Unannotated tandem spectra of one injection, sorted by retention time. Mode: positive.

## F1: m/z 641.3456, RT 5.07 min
Mass: 108.0803 126.0899 136.0746 150.0898 151.0929 168.1004 169.1034 178.0847 179.0864 180.0991 196.0950 197.0970 233.1625 261.1567 275.1729 276.1754 293.1834 294.1863 303.1684 304.1703 321.1794 322.1813 323.1822
I: 5 8 3 16 2 46 5 25 3 6 22 3 2 3 29 6 19 3 56 11 100 19 3

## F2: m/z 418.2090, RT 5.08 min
Mass: 132.0825 168.0977 180.1007 249.1339 250.0127 268.0231 279.1143 294.1337 295.1371 305.0895 313.0904 315.0740 316.0844 329.0948 333.0849 334.0904 347.1017 357.0892 365.1127 375.0956 376.0951 382.0767 383.1040 384.0565 393.1057 400.0840 402.0674 416.3145
I: 9 8 8 12 18 10 8 100 27 12 9 17 10 9 40 7 8 13 8 21 9 8 7 21 36 10 15 11

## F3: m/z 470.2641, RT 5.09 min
Mass: 126.0904 166.0849 180.1007 194.0788 285.1584 344.1702 345.1801 346.1821 347.1845 470.2644
I: 4 9 4 2 4 5 100 17 2 51

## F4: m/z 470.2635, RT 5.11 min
Mass: 126.0909 166.0851 178.0844 180.1000 194.0796 271.1410 272.1489 285.1574 303.1677 344.1704 345.1794 346.1819 347.1847 470.2630
I: 6 10 3 6 3 2 4 6 2 6 100 22 3 42

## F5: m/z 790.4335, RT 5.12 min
Mass: 321.1772 345.1760 346.1798 400.1963 468.1416 470.2628 471.2657 472.2682 787.4104 787.9256 788.4318
I: 2 10 4 2 5 100 27 6 5 4 3

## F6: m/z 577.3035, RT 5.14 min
Mass: 126.0925 133.0825 146.0202 180.1002 180.9998 183.1459 206.0808 220.0962 228.1084 244.0991 254.0842 263.0708 286.0909 288.1319 289.1443 300.0832 306.0708 316.1156 337.1423 358.1154 377.1309 388.1585 442.2412 471.1441 539.1434 540.1433 558.1281 558.2360
I: 27 26 24 100 22 35 25 21 25 25 25 22 26 22 26 25 21 22 28 23 28 24 23 25 25 27 32 23

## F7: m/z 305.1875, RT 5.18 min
Mass: 105.0691 107.0775 108.0794 120.0812 127.0788 131.0857 133.9498 136.1095 138.0934 144.0545 148.0494 150.0912 159.1206 162.0946 170.0607 180.0510 180.1034 181.0686 181.1058 183.1159 187.1466 220.0592 221.0481 230.0844 245.1615 254.0959 260.1198 261.0873
I: 14 12 12 24 8 9 8 8 27 9 7 14 9 10 12 8 100 8 38 19 8 9 7 9 9 8 11 8

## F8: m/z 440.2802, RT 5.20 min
Mass: 134.1021 136.0797 152.0726 160.0831 166.0862 180.1015 181.1071 190.0596 198.1317 215.1141 227.1293 228.1384 229.1432 245.1654 252.1383 254.1191 255.1212 268.1684 272.1299 315.1356 324.1170 394.1480 396.2069 396.2867 406.2092 420.0800 423.1333 440.2840
I: 13 10 11 10 16 13 10 10 10 11 18 58 9 23 11 100 16 15 42 14 9 9 8 16 9 10 11 28

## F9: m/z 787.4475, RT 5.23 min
Mass: 113.0622 130.0841 133.0853 155.0703 166.0519 167.0446 175.0907 177.1109 180.1038 229.1095 230.1071 232.0670 233.0960 244.1231 264.0815 289.1307 293.1883 312.1013 444.2087 462.1274 463.1293 465.1072 468.2512 480.1383 508.1763 653.3207 784.9521 785.3879
I: 35 30 100 40 29 27 27 66 64 78 42 37 26 29 26 29 28 28 49 89 35 31 39 74 36 28 30 33

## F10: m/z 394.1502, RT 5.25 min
Mass: 120.0420 148.0383 166.0480 184.0871 186.1009 201.1126 228.0980 229.1071 230.1103 351.1686 379.1508
I: 3 17 13 2 8 3 2 100 16 3 3

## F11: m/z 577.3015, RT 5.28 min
Mass: 140.0705 141.0723 148.0751 159.0844 164.0694 165.0717 166.0851 180.0994 287.1368 288.1437 301.1636 311.1381 311.1821 311.2095 312.1433 313.1524 314.1565 436.2223 452.2157 453.2199 454.2251 520.0837 538.0878 539.0944 556.1016 558.1215 574.1151 577.2980
I: 24 8 26 6 40 6 15 13 38 8 6 95 7 7 44 60 17 6 100 36 11 9 15 9 9 8 8 15

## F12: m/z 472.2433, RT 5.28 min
Mass: 124.0747 166.0862 168.0650 180.1007 181.1035 291.1297 303.1685 304.1709 345.1802 346.1804 347.1587 348.1607 469.1638 470.1590 470.2625
I: 4 2 6 100 12 3 19 4 6 2 16 3 4 4 2

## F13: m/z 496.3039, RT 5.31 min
Mass: 104.1068 124.9989 136.0703 166.0515 178.0452 180.1027 184.0722 185.0737 218.1164 254.1181 281.1113 309.1275 355.1517 374.1468 398.3408 399.3436 400.3472 440.0893 458.0938 459.0998 460.0915 460.1021 461.1660 476.1027 477.1151 478.1682 478.2929 479.1978
I: 4 9 4 7 5 13 100 11 4 5 4 5 4 7 60 16 4 8 11 11 7 5 5 11 11 5 7 6

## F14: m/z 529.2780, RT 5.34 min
Mass: 103.0556 117.0712 130.0643 131.0672 136.0410 144.0797 166.0859 180.1005 260.1154 261.1218 273.1206 274.1253 275.1373 276.1380 297.1264 325.1153 328.1414 340.2019 400.2202 401.2249 402.2280 486.1959 496.1182 497.1458 510.1124 512.1169 514.1280 529.2740
I: 4 4 100 11 5 4 6 7 8 5 36 9 24 9 6 5 5 6 74 26 7 5 5 5 5 5 9 8

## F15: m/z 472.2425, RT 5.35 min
Mass: 124.0746 168.0637 180.1008 181.1030 303.1678 304.1723 345.1772 346.1804 347.1587 348.1617
I: 4 11 100 14 20 3 3 2 25 6

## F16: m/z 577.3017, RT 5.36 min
Mass: 139.0866 140.0684 148.0745 164.0704 166.0825 180.1002 273.1249 274.1230 287.1349 288.1384 311.1382 312.1415 313.1485 314.1546 452.2143 453.2213 524.1080 538.0925 539.0939 541.1601 542.1185 556.1158 557.1021 559.1611 559.1722 560.1264 561.1262 575.2333
I: 23 50 49 39 21 43 25 19 68 20 85 62 35 25 100 49 35 26 27 25 41 35 41 22 35 38 33 20

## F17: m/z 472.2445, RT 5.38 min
Mass: 120.0817 124.0751 134.0930 162.0555 168.0630 168.1015 180.1005 181.1046 300.1120 303.1682 304.1750 345.1778 347.1585 348.1610 470.2668
I: 3 5 2 2 9 3 100 13 2 19 3 3 17 6 3

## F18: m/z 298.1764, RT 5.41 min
Mass: 106.0635 121.0881 125.0801 126.0925 131.0485 148.0725 149.0589 150.0607 152.0699 166.0848 167.0869 178.0856 180.1005 198.1131 211.1208 212.1299 213.1338 225.1339 226.1447 227.1564 261.1121 267.1590 270.1360 271.1392 272.1525 284.1502 285.1597 286.1609
I: 18 16 17 47 17 16 46 22 43 100 18 34 20 16 32 35 43 20 25 17 23 17 20 29 27 17 92 23

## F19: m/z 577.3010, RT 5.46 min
Mass: 126.0888 140.0684 141.0734 148.0746 164.0673 164.1084 166.0869 180.1012 261.1119 271.1478 287.1367 291.1737 295.1349 297.0675 311.1383 312.1452 313.1538 314.1565 318.0968 436.2140 452.2154 453.2245 454.2293 538.0855 556.1276 557.0991 560.1214 577.3037
I: 10 43 9 30 30 10 14 22 10 16 42 10 9 9 87 16 100 30 10 13 77 42 15 13 10 11 18 31

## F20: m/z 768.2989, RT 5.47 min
Mass: 121.0817 129.1015 180.1007 289.1239 301.1162 302.1151 311.1371 313.1487 408.1505 430.3324 434.1725 435.1746 436.2211 589.1760 599.2559 607.1798 625.1867 626.1884 670.2679 688.2817 724.3232 725.3289 725.3402 732.2530 733.2739 750.2717 751.2805 753.2934
I: 16 17 45 20 100 20 42 22 16 33 61 14 20 23 14 36 86 16 14 14 59 20 19 24 20 69 34 14

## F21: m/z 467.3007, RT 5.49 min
Mass: 119.0854 121.1017 131.0833 145.1003 157.0974 159.1139 161.1322 171.1161 173.1304 180.0989 185.1309 187.1482 197.1326 199.1125 201.1608 203.1405 213.1629 215.1060 233.1545 243.1380 301.2509 303.1577 309.2142 345.1838 371.2671 430.3332 432.1179 450.1199
I: 53 51 45 60 64 66 53 58 42 55 44 100 44 47 50 68 63 41 79 45 41 51 49 41 70 61 56 90

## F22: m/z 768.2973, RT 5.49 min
Mass: 113.0652 120.0796 136.0771 138.0924 155.0665 173.0942 173.1295 180.1029 229.1184 275.1787 283.1016 301.1167 305.1877 416.1692 434.1724 435.1735 454.1834 455.2148 607.1743 625.1946 670.2639 724.3289 725.3245 732.2712 750.2777 751.2703 766.2573 766.3086
I: 32 36 36 38 54 37 33 78 40 36 36 62 75 35 80 33 42 38 48 55 32 100 62 36 68 54 48 35

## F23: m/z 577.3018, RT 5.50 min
Mass: 130.0646 140.0688 148.0738 164.0716 166.0813 168.1016 180.1000 198.1559 287.1391 311.1403 313.1528 314.1603 401.2457 434.1338 452.1371 452.2194 453.1560 453.2157 514.1263 524.1266 538.0792 542.1185 543.1308 556.1145 557.1016 558.1049 559.2179 575.2980
I: 23 42 32 31 27 31 100 24 58 42 52 36 25 28 47 43 29 25 32 29 24 24 24 55 31 33 29 29

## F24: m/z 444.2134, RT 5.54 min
Mass: 100.0789 126.0876 128.0726 130.0844 135.0775 140.1078 160.0940 161.1328 162.1307 163.1109 180.1018 223.1285 255.2091 271.2036 273.2195 299.1289 301.1113 302.1768 311.1033 312.1060 319.1368 383.2947 410.3023 428.1593 428.3149 429.1452 429.3183 430.3316
I: 4 4 8 4 4 3 5 9 3 3 6 3 7 5 17 3 5 4 12 4 4 7 4 3 100 6 20 44

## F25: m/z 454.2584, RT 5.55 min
Mass: 108.0787 110.0720 136.0724 137.0575 148.0754 150.0589 159.1167 168.1007 173.1295 175.1076 180.1034 205.1278 209.0667 245.1002 253.1112 289.0683 293.1420 331.1290 400.2351 418.2296 434.1032 434.1810 435.1465 435.1783 436.2467 438.2704 451.2386 454.2563
I: 43 47 32 32 82 32 30 83 80 30 100 32 29 30 32 31 30 36 36 42 31 31 30 33 96 40 30 73

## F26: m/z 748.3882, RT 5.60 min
Mass: 120.0776 126.0886 155.0697 180.1005 181.1033 213.1578 261.1273 303.1695 305.1838 306.1844 326.2430 344.1653 444.2101 445.2122 468.2464 469.2426 593.3297 594.3361
I: 3 2 4 100 11 2 2 2 10 3 4 2 10 4 7 2 7 2

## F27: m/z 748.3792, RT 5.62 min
Mass: 126.0879 180.0982 181.1016 213.1600 301.1494 303.1594 305.1813 306.1857 344.1667 345.1563 444.2065 445.2058 468.2436 469.2441 470.2352 593.3268 594.3268 595.3312 748.3718
I: 2 100 16 4 3 5 11 3 4 2 7 2 16 6 3 20 8 2 2

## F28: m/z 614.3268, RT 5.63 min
Mass: 121.0608 137.0577 155.0686 159.0717 161.0966 161.1329 165.0942 180.0964 206.0807 246.0617 275.1064 299.2303 379.1800 397.2044 427.3066 428.2987 438.3363 456.3337 457.3484 474.3481 475.3596 497.2401 516.3792 517.3543 534.3730 535.3724 611.2239 614.3211
I: 75 24 24 38 26 24 32 82 29 24 32 30 27 31 36 24 25 41 25 100 65 25 33 26 64 34 25 47

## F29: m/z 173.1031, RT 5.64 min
Mass: 92.0408 103.0511 104.0549 105.0674 106.0706 116.0486 117.0545 118.0584 119.0670 120.0784 123.0777 127.8798 130.0611 131.0705 132.0764 133.0715 142.0480 143.0528 145.0741 146.0918 147.0938 155.0511 156.0703 157.0725 158.0795 159.0830 171.0882 173.1028
I: 1 6 1 15 2 1 6 1 1 5 1 1 9 9 3 2 3 2 3 13 1 1 1 12 20 4 6 100

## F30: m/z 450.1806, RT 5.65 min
Mass: 107.0461 110.0700 128.0674 133.0612 134.0630 149.0893 156.0745 164.0656 180.0960 223.1253 227.1125 267.1011 268.0909 273.2166 281.1167 286.1013 287.1067 293.1996 309.1177 324.1600 325.1468 327.1267 328.1291 406.2914 429.3132 430.3199 431.3272 448.2689
I: 14 15 9 42 6 6 11 5 9 5 6 6 41 12 11 64 18 6 16 5 13 100 20 7 14 39 15 5

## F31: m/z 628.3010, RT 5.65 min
Mass: 110.0560 137.0578 139.0758 150.0874 166.0482 166.0840 167.0867 180.0969 196.0895 210.1065 212.1054 218.0778 252.1402 273.1202 281.2201 301.1510 303.1623 317.2360 397.1945 434.1185 470.3225 488.3256 489.3264 548.3400 568.2733 569.2681 613.1491 628.2971
I: 27 31 27 34 32 58 26 100 30 34 32 32 27 26 34 33 62 31 49 27 32 96 39 72 38 27 29 34

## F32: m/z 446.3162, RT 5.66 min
Mass: 95.0830 100.0731 128.0668 133.0627 133.0982 140.1040 147.1129 149.0998 156.0958 161.1269 180.0958 189.1275 215.1749 268.0934 271.1992 272.2049 273.2130 286.1005 299.2325 355.2571 383.2858 393.2746 410.2222 428.1447 428.3055 429.3080 430.3181 431.3263
I: 6 7 24 6 5 7 7 7 7 13 7 6 6 5 9 5 10 12 8 12 9 7 6 5 100 29 36 11

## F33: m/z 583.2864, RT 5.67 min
Mass: 147.0364 149.0567 155.0531 168.0970 180.0995 181.1047 205.0511 271.1391 292.1278 301.1009 311.0779 314.1264 329.0908 386.1943 430.0975 444.1887 448.1096 449.1353 459.2101 460.2144 461.2198 547.1594 567.1044 568.1166 580.3276 581.3277 581.3728 583.2914
I: 4 4 4 7 17 5 4 3 4 5 3 5 5 5 6 8 12 5 100 45 5 4 4 4 5 4 4 35

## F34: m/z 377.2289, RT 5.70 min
Mass: 133.0640 135.0663 136.0360 136.0615 138.0883 145.9811 152.0690 154.0783 162.0379 162.0527 162.0911 166.0861 178.0389 180.0171 180.0457 180.0991 181.1082 195.1054 206.0241 213.0965 219.1140 256.1227 273.1213 285.1024 319.1255 323.0894 360.2484 377.2293
I: 10 11 15 11 11 9 10 9 13 17 10 10 16 10 10 63 10 14 24 17 10 11 14 10 11 12 9 100

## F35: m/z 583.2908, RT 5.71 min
Mass: 130.0665 137.0573 150.0971 159.1165 166.0443 180.1011 192.0594 194.0886 271.1213 290.1120 293.1196 294.0865 329.0648 334.0686 339.0878 351.1069 369.1151 370.1240 430.0947 439.1795 448.1058 459.2153 460.2162 461.2220 476.1917 547.1749 568.2475 583.2842
I: 7 7 7 8 11 16 8 7 8 7 10 8 7 9 9 8 13 9 7 8 7 100 56 12 8 10 8 47

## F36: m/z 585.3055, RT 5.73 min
Mass: 126.0883 166.0474 166.0837 179.0341 180.1002 194.0810 233.1111 247.1200 276.1242 293.1263 295.1385 297.1472 318.1128 343.1617 344.1699 387.1929 391.1321 418.2076 419.2083 442.2186 459.2161 460.2206 461.2213 462.2220 549.1345 567.1466 583.2809 585.3066
I: 2 1 2 1 1 2 1 2 1 8 1 1 1 3 1 1 1 3 1 1 14 42 11 2 1 1 2 100

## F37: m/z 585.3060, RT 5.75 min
Mass: 126.0917 130.0663 166.0826 167.0885 178.0865 180.1020 194.0802 247.1211 275.1201 282.1475 293.1276 293.1748 294.1306 295.1426 329.1835 331.1427 343.1624 386.1859 400.1995 418.2089 445.2021 459.2140 460.2202 461.2233 462.2293 585.3054
I: 2 1 3 1 1 2 1 1 1 1 11 1 3 2 1 1 3 1 1 1 1 10 41 14 3 100

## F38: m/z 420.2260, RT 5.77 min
Mass: 91.0544 110.0711 126.0883 130.0683 134.0577 136.1103 137.0837 143.0833 148.0378 150.0900 178.0887 180.1010 221.1041 235.1203 236.1265 251.1202 275.1719 280.1223 293.1167 294.1341 295.1418 296.1451 297.1515 341.1221 384.0624 402.0768 418.3457 420.2319
I: 3 4 9 6 3 3 3 3 3 4 5 4 3 11 7 3 3 4 3 13 100 23 4 3 7 3 3 5

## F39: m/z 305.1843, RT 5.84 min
Mass: 108.0810 121.0897 122.0935 126.0874 129.0678 133.0959 135.0799 136.0753 136.1099 137.0892 138.0158 138.0923 146.0649 149.0881 151.1069 154.0582 164.0676 164.1111 176.1069 180.0997 181.0992 182.1163 185.1283 187.0582 188.1418 191.0614 207.1072 241.0360
I: 17 12 15 14 14 13 11 17 15 11 11 28 20 14 12 11 34 17 10 100 26 24 11 14 10 10 11 11

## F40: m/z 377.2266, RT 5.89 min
Mass: 103.0501 124.0699 126.0929 133.1003 139.0357 145.0974 174.0499 179.1107 180.0690 192.0111 193.0647 221.1294 230.1180 239.0124 243.1448 252.1377 261.0818 261.1767 265.0667 283.1492 288.1369 301.1536 303.1730 308.1020 329.1803 341.1895 359.2041 377.2218
I: 16 14 18 14 13 17 13 16 16 18 19 15 13 12 15 16 15 23 13 13 16 25 15 13 13 13 14 100

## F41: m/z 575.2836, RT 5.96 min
Mass: 122.0585 130.0642 140.0697 141.0736 148.0743 149.0801 166.0811 180.0995 229.1337 271.1421 287.1374 288.1414 289.1511 290.1578 333.1789 334.1888 392.1902 393.1985 416.2046 426.2021 434.2051 435.2120 436.2167 520.0855 538.0813 556.0880 573.2846 575.2784
I: 22 14 92 14 80 13 7 11 11 8 100 28 62 9 11 7 15 13 8 8 33 29 10 10 15 8 9 20

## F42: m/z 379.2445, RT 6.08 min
Mass: 131.0174 139.0372 159.1221 162.0825 165.0518 172.0370 182.0502 193.1200 199.1493 207.1086 210.0674 219.2023 222.0580 223.0983 227.1166 230.0486 247.1105 250.1176 263.2016 277.2118 285.1694 289.0850 301.1539 304.0862 343.1352 361.2294 364.3443 379.2435
I: 8 10 14 8 7 10 11 8 8 10 8 8 9 8 10 10 11 10 21 9 9 7 8 7 8 8 7 100

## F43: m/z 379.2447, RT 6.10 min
Mass: 110.0774 118.0597 121.1059 138.0497 139.0268 141.0733 155.0681 159.0812 171.1180 172.0137 180.0980 185.0604 185.0928 225.0961 239.1819 253.0738 255.1556 263.1962 267.0915 277.1356 315.0871 320.1513 328.0345 337.1149 341.2260 361.1682 377.2336 379.2485
I: 24 17 24 22 15 17 24 15 17 17 20 17 15 22 16 18 15 20 16 17 16 17 17 20 15 25 19 100

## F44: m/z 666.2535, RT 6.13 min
Mass: 126.0912 150.0884 180.0989 223.1033 227.1050 246.0656 278.1405 371.1070 430.0909 455.2186 482.1241 495.1792 503.0936 504.1314 506.1586 511.1514 523.1605 558.2517 559.2432 586.2419 588.2205 589.2235 604.2471 612.2344 630.2229 648.2374 649.2428 666.2548
I: 9 9 27 8 10 8 9 8 10 12 11 9 8 9 10 8 17 8 9 15 38 11 12 10 17 50 19 100

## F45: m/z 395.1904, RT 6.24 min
Mass: 91.0561 119.0811 135.1194 136.0705 139.0570 143.0822 145.0958 150.1312 155.0740 157.1012 163.0709 169.1035 180.1019 198.1020 199.1486 205.0998 208.1384 209.1301 216.1864 243.1453 263.1128 271.1219 278.0839 295.7005 321.1187 351.1613 392.2695 393.2288
I: 48 55 37 36 38 71 100 38 51 52 43 52 44 47 44 56 36 41 38 41 37 42 49 38 52 50 54 45

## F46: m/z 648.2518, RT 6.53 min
Mass: 124.0726 147.1122 165.0935 166.0859 180.1036 181.8245 210.1224 287.1402 299.1313 301.1497 303.1636 330.0983 340.0794 356.1469 358.0897 359.0873 430.2040 439.3071 464.1626 505.1582 506.1628 520.6087 523.1668 524.1711 525.1877 630.2321 632.2683 648.2570
I: 13 12 12 15 17 10 13 11 11 11 12 12 21 13 48 12 12 10 12 41 14 14 100 36 14 10 12 58

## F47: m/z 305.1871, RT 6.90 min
Mass: 105.0666 117.9549 119.0715 122.0731 131.0950 138.0905 144.0543 147.0784 149.0953 150.0987 159.1174 160.0972 161.1031 170.0459 171.1044 173.1261 180.1014 183.1203 189.0873 189.1324 195.1008 218.1140 226.1133 232.1338 243.1468 244.0829 271.0363 284.1870
I: 20 9 13 7 8 9 7 11 100 20 13 9 9 8 9 10 26 10 8 8 8 11 7 9 8 7 8 8

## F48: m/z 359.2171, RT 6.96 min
Mass: 105.0312 109.0991 110.0705 135.1201 146.0938 153.0780 153.0976 163.0530 176.1017 180.0647 183.0241 197.1353 199.1470 200.1104 204.0578 229.1026 229.1615 231.1169 237.0991 248.1300 265.1870 290.0910 299.3591 300.1403 340.1504 341.2095 344.0918 359.2159
I: 7 7 9 7 7 8 8 9 7 16 8 13 9 8 12 11 10 7 7 8 8 8 9 11 9 9 9 100

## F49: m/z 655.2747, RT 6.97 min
Mass: 93.0413 106.0621 131.0631 143.0395 149.0518 152.0370 180.0780 180.0994 196.0851 210.1075 219.1020 283.0751 328.1312 357.0635 359.2186 389.2431 421.6814 446.2635 484.6718 485.1096 515.1116 516.2310 596.2462 597.2720 606.3262 619.1733 637.1146 655.2725
I: 9 7 11 7 7 8 8 22 8 11 7 11 7 7 10 7 8 8 7 9 8 8 9 9 8 10 8 100

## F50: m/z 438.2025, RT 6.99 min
Mass: 107.0452 119.0826 136.0358 150.0873 151.0745 155.0823 159.0664 167.0861 168.0975 169.1011 180.0994 187.1000 209.1275 241.1350 243.1476 244.1543 245.1472 257.1611 287.1798 293.0701 293.1440 309.0928 321.2161 404.2621 405.1789 420.1884 423.1947 436.2465
I: 9 11 9 8 12 12 11 11 15 13 11 10 12 10 100 12 11 11 10 9 8 9 10 10 14 16 10 12

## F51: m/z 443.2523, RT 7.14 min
Mass: 99.0563 112.0779 128.1071 133.1025 137.0705 153.0831 154.0437 159.1215 161.1307 179.1054 193.0774 201.1352 214.0835 219.1325 231.1362 255.2062 270.1099 282.1069 283.1558 284.1594 288.1275 301.1818 319.1851 408.2121 408.2477 426.2200 427.2263 441.1514
I: 27 17 17 26 100 16 21 18 18 17 24 17 16 18 17 19 39 21 18 18 17 26 17 29 25 34 19 20

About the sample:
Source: Homo sapiens
MS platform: maXis
Study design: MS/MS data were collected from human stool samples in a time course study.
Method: maXis instrument, MS/MS
Material: stool
Project: Human Stool Study from Human Stool
Repository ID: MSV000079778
